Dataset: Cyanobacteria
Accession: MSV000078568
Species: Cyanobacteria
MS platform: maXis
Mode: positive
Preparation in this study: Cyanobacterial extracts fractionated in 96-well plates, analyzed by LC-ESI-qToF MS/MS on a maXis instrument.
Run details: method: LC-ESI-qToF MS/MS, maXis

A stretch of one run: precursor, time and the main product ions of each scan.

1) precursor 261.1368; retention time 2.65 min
peak  mz  abundance [%]
1  67.0732  6
2  113.9658  5
3  132.9791  7
4  142.9451  5
5  174.8007  6
6  178.9323  5
7  184.0264  6
8  185.1140  100
9  186.1208  13
10  187.0351  6
11  198.0863  8
12  216.9870  6
13  217.0500  7
14  218.9261  10
15  219.0974  5
16  220.0997  7
17  221.0960  6
18  222.0082  5
19  226.9460  5
20  231.1114  8
21  243.1703  5
22  243.2106  7
23  259.1158  8

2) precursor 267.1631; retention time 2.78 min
peak  mz  abundance [%]
1  102.9693  21
2  108.9985  20
3  109.1066  20
4  123.0904  23
5  137.0979  20
6  145.0107  20
7  145.1018  25
8  156.0381  24
9  157.0607  24
10  163.0589  22
11  174.0464  24
12  180.9853  22
13  181.0924  20
14  185.1173  100
15  187.0542  24
16  187.0950  26
17  187.1282  22
18  190.0905  22
19  197.0457  28
20  205.0283  21
21  208.1119  32
22  209.0718  25
23  219.1176  22
24  223.2049  24
25  229.1068  21
26  240.1445  20
27  248.1423  19
28  265.1441  51

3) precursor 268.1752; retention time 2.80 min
peak  mz  abundance [%]
1  138.9473  56
2  147.1297  77
3  160.9992  81
4  162.0540  57
5  165.1263  61
6  173.0238  92
7  178.1636  58
8  179.0547  57
9  181.1299  67
10  182.0900  57
11  187.1249  68
12  191.0905  63
13  192.0794  57
14  193.9513  65
15  197.0568  72
16  207.2083  82
17  208.0715  57
18  208.1030  61
19  222.0615  70
20  222.1297  68
21  223.0472  59
22  225.1148  62
23  227.0928  62
24  248.1466  71
25  249.1936  58
26  250.1611  76
27  251.1074  100
28  266.1531  94

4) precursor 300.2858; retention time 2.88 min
peak  mz  abundance [%]
1  125.0589  36
2  126.9870  43
3  140.1413  40
4  152.0612  39
5  162.9902  41
6  163.0538  40
7  164.0464  40
8  167.1452  38
9  180.9826  60
10  197.1239  39
11  206.0783  47
12  220.1026  46
13  222.1476  41
14  229.0807  44
15  240.9903  100
16  244.2172  43
17  250.0867  38
18  257.2471  39
19  261.0499  37
20  263.7333  79
21  264.1104  40
22  264.1459  39
23  265.1424  46
24  265.2076  45
25  281.0586  43
26  281.2500  52
27  298.1330  55
28  298.2430  62

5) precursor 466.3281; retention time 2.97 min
peak  mz  abundance [%]
1  133.0869  9
2  143.0854  10
3  144.0918  11
4  195.0976  9
5  199.1499  20
6  225.1685  9
7  227.1498  10
8  241.1972  14
9  250.1117  11
10  251.1305  11
11  269.1948  11
12  277.1032  10
13  277.9089  9
14  322.1377  11
15  329.1516  10
16  337.2523  19
17  338.0901  9
18  351.0752  10
19  355.1779  9
20  409.1294  9
21  412.2842  100
22  413.2901  32
23  414.2960  12
24  430.2935  44
25  431.2940  17
26  448.2968  16
27  463.2370  12
28  464.7593  10

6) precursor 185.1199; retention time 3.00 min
peak  mz  abundance [%]
1  45.0482  29
2  77.8700  36
3  87.1140  29
4  97.9661  55
5  100.9296  32
6  113.0328  31
7  114.9601  40
8  115.9587  34
9  116.0145  45
10  116.9058  33
11  118.0361  29
12  127.0922  56
13  134.9854  29
14  136.0604  36
15  138.0174  36
16  141.9606  36
17  142.0611  38
18  144.9914  77
19  145.1033  64
20  145.9828  31
21  147.0090  34
22  148.9943  34
23  150.1358  36
24  165.9636  31
25  166.9948  29
26  170.9514  33
27  171.0919  29
28  183.1351  100

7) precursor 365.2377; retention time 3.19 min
peak  mz  abundance [%]
1  55.9165  32
2  103.9430  28
3  123.0419  29
4  144.9820  31
5  162.0896  26
6  164.0745  27
7  177.0842  40
8  183.0610  28
9  186.1137  27
10  193.0861  31
11  194.0706  30
12  194.1289  26
13  202.1206  26
14  205.0853  33
15  206.0898  29
16  235.0950  28
17  251.2034  29
18  264.1331  29
19  267.0579  26
20  268.1135  26
21  275.1556  27
22  283.2027  29
23  286.1341  37
24  286.3077  27
25  288.1170  28
26  304.1714  29
27  317.1266  27
28  363.2157  100

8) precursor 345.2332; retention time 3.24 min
peak  mz  abundance [%]
1  117.1320  63
2  119.0894  62
3  135.0758  54
4  137.0653  65
5  149.1330  60
6  151.1203  59
7  157.1015  54
8  163.0716  54
9  167.1041  54
10  168.9564  62
11  176.1109  57
12  177.1266  69
13  193.0541  54
14  222.0646  56
15  238.1318  56
16  240.2354  80
17  261.1427  60
18  262.1250  59
19  265.1076  58
20  268.0968  70
21  269.1395  100
22  270.1411  54
23  287.1314  54
24  301.1349  60
25  315.0229  57
26  321.9236  59
27  327.2230  63
28  328.1777  63

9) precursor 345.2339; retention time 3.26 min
peak  mz  abundance [%]
1  109.0651  56
2  140.9699  50
3  145.1006  45
4  149.9727  45
5  158.9353  43
6  163.0757  74
7  166.9678  44
8  170.0499  46
9  179.0681  49
10  185.1189  100
11  194.0928  43
12  196.1242  65
13  204.9713  50
14  240.2352  57
15  249.1498  47
16  254.0998  45
17  256.0737  50
18  261.1303  48
19  265.1086  60
20  287.1011  44
21  289.1753  43
22  292.1102  46
23  292.1374  48
24  292.9237  45
25  299.0938  43
26  324.1235  55
27  326.1618  46
28  337.2127  49

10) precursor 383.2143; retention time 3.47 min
peak  mz  abundance [%]
1  145.0992  29
2  158.9953  27
3  172.0616  31
4  183.0768  27
5  214.9890  37
6  215.1087  30
7  218.0228  33
8  219.1379  50
9  246.0897  28
10  251.1249  44
11  269.1375  73
12  282.7469  33
13  283.1118  33
14  302.2060  36
15  302.9780  32
16  305.1609  27
17  305.1887  27
18  306.1804  53
19  307.1946  38
20  312.1642  34
21  334.1566  33
22  339.2070  30
23  355.7555  27
24  359.9797  32
25  379.2544  29
26  380.2504  38
27  381.1182  33
28  381.2100  100

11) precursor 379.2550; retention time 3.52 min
peak  mz  abundance [%]
1  120.0904  100
2  165.0854  64
3  167.9566  72
4  171.1181  73
5  176.1214  78
6  182.1142  64
7  211.0099  67
8  216.1083  75
9  225.1118  78
10  226.0713  80
11  229.1700  73
12  232.1745  72
13  237.1499  63
14  240.1907  77
15  244.0492  72
16  247.1588  67
17  251.1452  83
18  259.1721  67
19  273.1223  70
20  295.1588  63
21  298.2406  95
22  304.2475  78
23  323.2210  70
24  341.1123  72
25  346.0814  72
26  368.2358  66
27  370.2014  64
28  377.1964  92

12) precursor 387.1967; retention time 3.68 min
peak  mz  abundance [%]
1  82.9973  11
2  152.1151  10
3  163.0079  9
4  178.0463  10
5  244.9795  12
6  245.1679  10
7  247.1774  10
8  248.1138  9
9  265.1363  9
10  290.2037  10
11  299.2023  23
12  308.2102  21
13  308.7068  10
14  308.9636  9
15  309.1685  25
16  311.2194  100
17  312.2225  14
18  315.1885  10
19  323.1420  10
20  325.1456  9
21  327.1839  14
22  337.2013  9
23  339.1337  10
24  349.6594  10
25  356.1760  9
26  371.1463  9
27  372.1604  13
28  385.2185  11
